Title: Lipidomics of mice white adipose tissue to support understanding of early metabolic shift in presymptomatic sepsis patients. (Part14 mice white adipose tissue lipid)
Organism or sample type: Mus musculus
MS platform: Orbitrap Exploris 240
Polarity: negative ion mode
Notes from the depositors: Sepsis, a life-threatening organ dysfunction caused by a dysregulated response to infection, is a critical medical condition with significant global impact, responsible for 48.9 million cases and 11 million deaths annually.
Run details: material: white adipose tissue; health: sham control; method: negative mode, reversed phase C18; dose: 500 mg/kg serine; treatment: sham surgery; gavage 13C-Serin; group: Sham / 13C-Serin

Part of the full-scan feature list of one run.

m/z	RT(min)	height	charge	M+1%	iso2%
870.045	6.54	6.7e5	1	86	-
845.084	6.54	3.3e5	-	-	-
781.069	6.54	2.9e5	-	-	-
611.132	6.56	8.8e5	1	52	50
227.492	6.56	4.1e5	-	-	-
310.931	6.56	3.3e5	-	-	-
569.086	6.56	2.7e5	-	-	-
878.076	6.57	1.0e6	1	62	-
783.098	6.57	6.8e5	-	-	-
568.088	6.57	4.1e5	-	-	-
851.113	6.57	3.5e5	-	-	-
592.194	6.59	4.5e5	-	-	-
590.198	6.60	5.6e5	-	-	-
207.837	6.60	4.3e5	-	-	-
569.195	6.61	6.0e5	-	-	-
544.194	6.61	4.0e5	-	-	-
849.114	6.61	3.6e5	-	-	-
624.206	6.61	3.4e5	-	-	-
560.213	6.61	2.8e5	1	37	-
248.960	6.61	2.0e5	-	-	-
875.144	6.61	1.8e5	-	-	-
863.164	6.61	1.6e5	-	-	-
803.104	6.62	1.1e6	1	74	62
600.225	6.62	9.4e5	1	43	66
215.868	6.62	7.3e5	-	-	-
610.254	6.62	4.2e5	1	32	-
207.976	6.62	3.4e5	-	-	-
599.228	6.62	3.1e5	-	-	-
372.901	6.62	3.0e5	-	-	-
231.918	6.62	2.6e5	-	-	-
241.946	6.62	2.4e5	-	-	-
365.883	6.62	2.2e5	-	-	-
420.841	6.62	2.1e5	-	-	-
235.926	6.63	1.3e6	-	-	-
239.949	6.63	9.3e5	-	-	-
352.853	6.63	8.1e5	-	-	-
225.897	6.63	6.6e5	-	-	-
977.133	6.63	5.8e5	1	67	-
976.131	6.63	5.7e5	-	-	-
217.866	6.63	4.8e5	-	-	-
421.226	6.63	3.9e5	-	-	-
566.247	6.63	3.5e5	-	-	-
205.988	6.63	2.7e5	-	-	-
1038.078	6.63	2.6e5	-	-	-
227.894	6.63	2.5e5	-	-	-
531.350	6.63	2.1e5	-	-	-
307.937	6.63	2.0e5	-	-	-
881.211	6.63	1.9e5	-	-	-
283.856	6.63	1.8e5	-	-	-
522.195	6.63	1.6e5	-	-	-
221.025	6.64	8.0e5	-	-	-
547.322	6.64	6.5e5	1	47	-
545.346	6.64	2.6e5	-	-	-
591.329	6.65	1.1e6	1	27	-
313.078	6.65	7.3e5	-	-	-
954.122	6.65	6.1e5	1	84	43
590.333	6.65	2.4e5	-	-	-
223.028	6.66	7.5e5	-	-	-
953.122	6.66	5.5e5	-	-	-
877.126	6.66	3.7e5	1	81	79
967.174	6.66	3.2e5	1	88	75
371.066	6.66	1.9e5	1	37	-
1075.468	6.66	1.7e5	-	-	-
737.537	6.68	5.5e5	1	44	39
297.047	6.68	2.7e5	-	-	-
1013.497	6.68	2.3e5	1	56	-
491.359	6.68	2.2e5	-	-	-
1007.480	6.68	1.8e5	-	-	-
945.510	6.69	5.1e5	-	-	-
799.527	6.69	2.9e5	1	49	-
239.903	6.69	1.9e5	-	-	-
877.523	6.70	9.6e5	1	50	14
892.487	6.70	4.4e5	1	69	28
805.524	6.70	2.1e5	1	48	41
960.475	6.70	1.9e5	1	95	-
743.139	6.70	1.6e5	-	-	-
764.555	6.71	2.6e5	-	-	-
1450.132	6.71	2.2e5	1	93	45
883.539	6.72	4.4e5	1	51	-
946.514	6.72	2.6e5	1	29	-
831.526	6.72	1.6e5	-	-	-
817.157	6.73	1.5e6	1	80	67
728.108	6.73	5.7e5	-	-	-
948.179	6.73	2.8e5	1	82	-
727.107	6.74	7.6e5	-	-	-
931.133	6.74	4.4e5	1	75	-
729.108	6.74	4.4e5	1	50	19
966.104	6.74	3.6e5	1	81	99
299.002	6.74	3.2e5	-	-	-
799.138	6.74	3.1e5	-	-	-
229.874	6.74	2.6e5	-	-	-
826.560	6.74	2.1e5	1	63	-
346.018	6.74	1.6e5	-	-	-
962.079	6.75	8.4e5	1	73	62
210.950	6.75	6.4e5	-	-	-
933.126	6.75	5.7e5	1	69	54
929.132	6.75	3.8e5	1	81	-
952.051	6.76	5.7e5	1	78	100
806.492	6.78	1.7e5	1	42	-
850.560	6.79	1.4e6	1	55	-
956.151	6.79	3.7e5	1	82	63
1007.148	6.82	1.0e6	1	87	87
341.049	6.82	2.5e5	-	-	-
1038.078	6.83	5.2e5	1	82	81
958.072	6.83	3.7e5	1	64	-
586.228	6.83	3.3e5	1	33	69
956.071	6.83	2.6e5	1	82	-
576.200	6.83	2.4e5	1	36	99
1028.050	6.84	9.9e5	1	84	102
770.513	6.84	2.3e5	1	62	-
1011.128	6.85	4.6e5	1	52	29
1018.021	6.85	4.3e5	1	83	-
1020.019	6.86	5.4e5	1	76	58
750.529	6.86	3.3e5	1	45	9
205.840	6.94	5.1e5	-	-	-
1026.067	6.94	2.0e5	-	-	-
303.939	6.94	2.0e5	-	-	-
229.921	6.95	3.0e5	-	-	-
1104.066	6.95	2.1e5	1	69	48
1102.068	6.95	1.8e5	1	87	-
782.637	6.96	1.2e6	1	49	12
876.575	7.00	2.0e5	1	54	23
857.513	7.00	1.8e5	-	-	-
504.135	7.00	1.7e5	-	-	-
918.481	7.01	2.6e5	1	60	18
255.822	7.01	2.2e5	-	-	-
877.124	7.01	2.1e5	1	81	79
734.294	7.02	2.5e5	1	48	89
572.204	7.02	1.7e5	1	40	86
979.450	7.02	1.6e5	1	65	18
856.510	7.03	3.7e5	-	-	-
986.468	7.03	1.7e5	1	60	17
221.842	7.04	5.6e5	-	-	-
773.581	7.04	3.4e5	1	42	12
257.819	7.05	2.2e5	-	-	-
720.222	7.13	5.4e5	1	56	-
730.251	7.13	2.3e5	1	59	29
895.093	7.13	2.0e5	-	-	-
886.060	7.14	1.5e6	1	64	-
776.544	7.14	9.7e5	1	42	11
710.193	7.14	4.1e5	1	50	88
859.198	7.14	3.7e5	1	70	-
701.297	7.14	3.0e5	1	49	28
919.147	7.14	2.9e5	-	-	-
920.170	7.14	2.7e5	-	-	-
921.174	7.14	2.6e5	-	-	-
919.094	7.14	2.0e5	1	62	82
916.146	7.15	1.0e6	1	72	59
922.169	7.15	2.6e5	1	66	35
956.101	7.15	2.3e5	1	84	96
952.052	7.15	2.2e5	-	-	-
946.071	7.15	2.1e5	-	-	-
863.159	7.15	2.0e5	-	-	-
894.092	7.16	3.0e5	-	-	-
585.329	7.16	2.8e5	1	61	27
948.070	7.16	2.6e5	1	61	51
815.232	7.16	2.4e5	1	78	-
203.087	7.16	2.2e5	-	-	-
930.198	7.16	1.8e5	1	93	61
722.220	7.17	2.9e5	-	-	-
861.197	7.17	2.4e5	-	-	-
954.050	7.17	2.1e5	1	58	-
904.126	7.17	2.0e5	1	85	-
864.161	7.17	1.9e5	1	74	39
953.052	7.18	1.8e5	-	-	-
933.134	7.20	2.0e5	1	74	-
947.073	7.20	1.6e5	-	-	-
817.158	7.21	4.1e5	1	70	67
1015.507	7.21	2.9e5	1	51	-
1007.148	7.21	2.8e5	-	-	-
962.078	7.21	1.8e5	1	65	-
953.537	7.22	4.8e5	1	49	21
727.108	7.22	2.1e5	1	59	50
931.143	7.22	1.7e5	1	67	-
893.154	7.23	6.6e5	1	87	70
1008.148	7.23	3.1e5	1	80	53
803.104	7.23	2.4e5	1	74	58
1038.079	7.23	1.6e5	1	80	71
297.047	7.26	2.2e5	1	26	-
492.109	7.26	1.7e5	1	29	86
371.066	7.27	1.6e5	1	30	-
1024.504	7.28	1.9e5	1	55	-
894.547	7.29	6.1e5	1	51	17
956.517	7.29	3.1e5	1	58	23
261.892	7.29	2.6e5	-	-	-
502.138	7.29	2.6e5	1	27	-
978.133	7.29	1.7e5	1	57	52
816.531	7.31	2.1e5	-	-	-
962.534	7.31	1.8e5	1	54	23
805.195	7.31	1.7e5	-	-	-
512.166	7.32	1.7e5	-	-	-
560.205	7.34	1.8e5	1	32	91
219.845	7.35	8.3e5	-	-	-
263.889	7.35	1.7e5	-	-	-
207.837	7.36	5.4e5	-	-	-
209.834	7.36	1.9e5	-	-	-
746.512	7.38	5.9e5	-	-	-
720.497	7.39	2.5e5	1	44	-
696.278	7.39	2.3e5	1	49	95
747.517	7.43	3.6e5	-	-	-
817.569	7.45	2.2e5	-	-	-
917.027	7.45	1.7e5	-	-	-
914.027	7.46	7.0e5	1	64	69
912.029	7.46	6.1e5	1	71	-
904.000	7.46	1.7e5	-	-	-
861.184	7.47	4.7e5	-	-	-
945.081	7.47	2.4e5	1	81	-
892.171	7.48	4.7e5	-	-	-
1001.093	7.48	1.6e5	-	-	-
968.083	7.49	1.2e6	1	78	90
952.050	7.49	1.1e6	1	81	97
958.053	7.49	9.3e5	1	75	109
930.112	7.49	7.6e5	1	61	-
921.082	7.49	4.6e5	-	-	-
920.081	7.49	4.4e5	-	-	-
946.156	7.49	4.2e5	-	-	-
942.022	7.49	3.4e5	1	70	-
203.074	7.49	3.2e5	-	-	-
920.563	7.49	2.4e5	-	-	-
949.090	7.49	2.1e5	1	65	-
916.110	7.49	1.6e5	-	-	-
203.087	7.50	1.2e6	-	-	-
944.021	7.50	4.0e5	1	70	66
982.086	7.50	3.6e5	1	98	70
861.549	7.50	2.8e5	-	-	-
751.587	7.50	2.7e5	-	-	-
832.511	7.50	2.5e5	-	-	-
856.512	7.50	2.2e5	1	72	-
918.206	7.50	2.1e5	1	68	-
227.491	7.50	2.0e5	-	-	-
648.481	7.50	1.7e5	-	-	-
792.142	7.51	1.2e6	1	39	-
570.466	7.51	4.0e5	1	44	-
671.100	7.51	3.8e5	-	-	-
862.184	7.51	3.5e5	1	47	-
745.050	7.51	2.5e5	-	-	-
673.097	7.51	2.5e5	-	-	-
597.485	7.51	2.0e5	-	-	-
239.903	7.51	1.9e5	-	-	-
227.495	7.51	1.6e5	-	-	-
894.158	7.52	9.6e5	-	-	-
859.185	7.52	7.0e5	-	-	-
860.185	7.52	6.9e5	-	-	-
803.105	7.52	3.2e5	1	78	54
853.134	7.52	3.0e5	1	86	108
976.129	7.52	2.7e5	1	95	-
201.071	7.52	2.3e5	-	-	-
207.976	7.52	2.3e5	-	-	-
744.562	7.52	2.2e5	-	-	-
880.152	7.52	2.0e5	-	-	-
881.153	7.52	1.9e5	-	-	-
858.187	7.52	1.9e5	-	-	-
1067.115	7.52	1.7e5	-	-	-
653.089	7.53	5.2e5	-	-	-
654.089	7.53	3.6e5	-	-	-
894.481	7.53	1.8e5	-	-	-
837.185	7.54	1.1e6	1	47	17
962.081	7.54	1.0e6	1	78	67
953.121	7.54	6.6e5	1	87	95
655.068	7.54	2.6e5	-	-	-
1068.114	7.54	2.1e5	-	-	-
990.480	7.54	1.7e5	-	-	-
893.157	7.56	1.1e6	-	-	-
895.155	7.56	7.5e5	-	-	-
931.156	7.56	4.3e5	-	-	-
1009.146	7.56	2.0e5	-	-	-
672.101	7.56	1.8e5	-	-	-
685.150	7.57	3.9e5	1	69	46
1068.493	7.57	3.3e5	-	-	-
1000.504	7.58	5.6e5	1	62	-
793.534	7.58	3.8e5	-	-	-
819.550	7.58	3.3e5	-	-	-
1130.463	7.58	2.5e5	-	-	-
879.120	7.58	1.8e5	-	-	-
994.491	7.58	1.7e5	-	-	-
860.518	7.59	3.8e5	-	-	-
794.530	7.59	3.7e5	1	49	-
1016.479	7.59	1.9e5	1	85	-
932.517	7.60	1.3e6	1	46	16
938.534	7.60	6.3e5	1	49	-
886.521	7.60	3.0e5	-	-	-
968.174	7.60	2.5e5	1	67	-
1061.474	7.60	2.4e5	-	-	-
1069.496	7.60	1.7e5	-	-	-
834.567	7.60	1.6e5	-	-	-
854.522	7.61	4.1e5	1	57	-
993.487	7.61	3.4e5	-	-	-
1062.475	7.61	3.3e5	1	63	-
967.174	7.61	2.0e5	-	-	-
948.493	7.61	1.8e5	-	-	-
593.122	7.62	1.4e6	1	49	-
757.191	7.62	8.6e5	1	66	50
829.193	7.62	7.9e5	1	84	71
792.531	7.62	7.6e5	-	-	-
505.051	7.62	6.8e5	1	40	25
641.106	7.62	3.3e5	-	-	-
1007.537	7.62	2.9e5	-	-	-
642.108	7.62	2.4e5	1	47	-
922.494	7.62	2.1e5	1	44	73
916.539	7.62	2.1e5	-	-	-
857.121	7.62	2.0e5	1	87	58
878.120	7.62	1.9e5	-	-	-
828.196	7.62	1.9e5	-	-	-
836.544	7.63	7.4e5	1	49	-
952.097	7.63	7.2e5	1	74	64
445.084	7.63	5.7e5	1	35	23
849.085	7.63	3.6e5	1	57	-
994.141	7.63	2.0e5	1	72	67
887.530	7.63	1.9e5	1	67	-
945.066	7.63	1.9e5	1	85	-
820.550	7.63	1.6e5	-	-	-
956.097	7.63	1.6e5	-	-	-
373.045	7.63	1.5e5	-	-	-
900.120	7.64	6.7e5	1	81	-
916.166	7.64	4.2e5	1	84	53
847.086	7.64	3.0e5	1	79	-
943.067	7.64	2.9e5	-	-	-
820.188	7.65	1.2e6	1	68	58
890.090	7.65	5.0e5	1	75	-
944.066	7.66	2.9e5	-	-	-
942.068	7.66	2.8e5	-	-	-
915.090	7.67	2.1e5	1	52	47
971.101	7.67	1.9e5	1	60	48
205.840	7.71	3.6e5	-	-	-
207.837	7.72	4.2e5	-	-	-
722.513	7.72	1.9e5	1	40	-
231.917	7.72	1.6e5	-	-	-
761.581	7.74	3.0e5	-	-	-
762.584	7.77	1.7e5	-	-	-
862.092	7.78	1.3e6	1	73	85
854.061	7.78	8.4e5	1	60	46
852.063	7.78	7.3e5	1	69	-
872.119	7.78	7.1e5	1	61	50
897.566	7.79	4.9e5	1	32	-
831.585	7.79	3.8e5	1	28	-
591.218	7.79	3.0e5	-	-	-
964.549	7.79	2.8e5	-	-	-
939.160	7.81	3.8e5	1	90	78
1026.520	7.81	2.7e5	1	66	24
580.495	7.81	1.9e5	1	48	-
256.955	7.82	5.4e5	-	-	-
591.348	7.82	4.3e5	1	33	11
620.302	7.82	2.8e5	1	47	-
929.132	7.82	2.6e5	1	80	109
815.175	7.82	2.4e5	1	81	-
880.538	7.82	1.8e5	1	53	-
956.152	7.82	1.7e5	-	-	-
1088.492	7.82	1.6e5	1	51	-
803.105	7.83	1.3e6	1	72	65
567.088	7.83	1.2e6	1	50	37
521.082	7.83	1.1e6	1	41	26
896.563	7.83	9.6e5	-	-	-
610.273	7.83	9.4e5	1	42	34
590.215	7.83	8.2e5	-	-	-
958.533	7.83	5.6e5	1	53	-
817.157	7.83	3.9e5	1	68	62
493.242	7.83	3.7e5	-	-	-
818.547	7.83	3.2e5	-	-	-
994.648	7.83	2.4e5	1	60	51
984.618	7.83	1.9e5	-	-	-
604.239	7.83	1.9e5	-	-	-
808.509	7.83	1.7e5	1	45	-
867.088	7.83	1.6e5	-	-	-
903.156	7.83	1.6e5	-	-	-
869.165	7.84	1.2e6	1	72	89
592.212	7.84	7.6e5	1	37	32
864.163	7.84	3.4e5	1	71	52
502.138	7.84	2.4e5	-	-	-
806.495	7.84	2.0e5	1	42	-
947.181	7.85	9.9e5	1	85	70
1007.148	7.85	5.5e5	1	76	87
932.101	7.85	4.8e5	1	93	68
863.162	7.85	3.9e5	-	-	-
1038.077	7.85	3.7e5	1	94	85
957.155	7.85	1.9e5	-	-	-
219.845	7.86	6.6e5	-	-	-
922.074	7.86	2.9e5	1	86	100
1028.048	7.86	2.4e5	1	86	101
898.187	7.86	2.2e5	1	77	30
897.190	7.86	2.0e5	-	-	-
878.590	7.86	1.6e5	-	-	-
271.921	7.86	1.6e5	-	-	-
1011.132	7.87	1.8e5	-	-	-
221.842	7.88	4.7e5	-	-	-
215.868	7.88	3.5e5	-	-	-
512.166	7.88	1.8e5	-	-	-
925.075	7.88	1.8e5	-	-	-
209.834	7.89	1.6e5	-	-	-
966.102	7.93	2.8e5	1	92	105
1091.105	7.95	4.8e5	-	-	-
1038.132	7.95	4.1e5	1	71	-
1029.098	7.95	2.7e5	-	-	-
440.888	7.95	2.6e5	-	-	-
746.513	7.95	1.7e5	-	-	-
1092.102	7.96	6.2e5	1	65	-
1026.196	7.97	1.0e6	-	-	-
1047.116	7.97	3.6e5	-	-	-
1072.180	7.97	2.2e5	-	-	-
1090.105	7.98	5.3e5	-	-	-
1101.132	7.98	3.3e5	-	-	-
